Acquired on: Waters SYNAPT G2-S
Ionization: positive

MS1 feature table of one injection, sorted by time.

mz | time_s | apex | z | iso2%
345.186 | 338 | 1.2e3 | - | -
144.992 | 338 | 8.8e2 | - | -
114.971 | 338 | 8.6e2 | - | -
569.172 | 338 | 4.5e2 | - | -
486.231 | 343 | 3.2e3 | 1 | -
209.049 | 343 | 1.9e3 | - | -
427.128 | 343 | 8.2e2 | - | -
170.096 | 343 | 7.6e2 | - | -
217.031 | 343 | 7.5e2 | - | -
433.139 | 343 | 7.4e2 | - | -
231.100 | 350 | 2.8e3 | - | -
165.055 | 350 | 2.7e3 | - | -
253.139 | 350 | 2.0e3 | - | -
235.094 | 350 | 1.6e3 | - | -
414.267 | 350 | 9.4e2 | - | -
411.233 | 350 | 9.0e2 | - | -
141.983 | 350 | 8.7e2 | - | -
167.071 | 350 | 7.5e2 | - | -
217.158 | 355 | 3.2e3 | - | -
217.121 | 355 | 2.8e3 | - | -
423.162 | 355 | 2.7e3 | - | -
171.117 | 355 | 1.9e3 | - | -
291.155 | 355 | 1.9e3 | - | -
155.085 | 355 | 1.5e3 | - | -
449.139 | 355 | 1.4e3 | - | -
279.119 | 355 | 1.1e3 | - | -
305.099 | 359 | 3.0e3 | - | -
265.142 | 359 | 2.8e3 | - | -
205.122 | 359 | 1.9e3 | - | -
309.131 | 359 | 1.9e3 | - | -
488.245 | 359 | 1.2e3 | - | -
261.072 | 359 | 1.1e3 | - | -
367.173 | 359 | 9.8e2 | - | -
478.170 | 363 | 3.4e3 | - | -
427.155 | 363 | 3.0e3 | - | -
433.144 | 363 | 2.9e3 | - | -
203.143 | 363 | 2.5e3 | - | -
495.217 | 363 | 2.0e3 | - | -
499.208 | 363 | 1.6e3 | - | -
225.146 | 363 | 1.5e3 | - | -
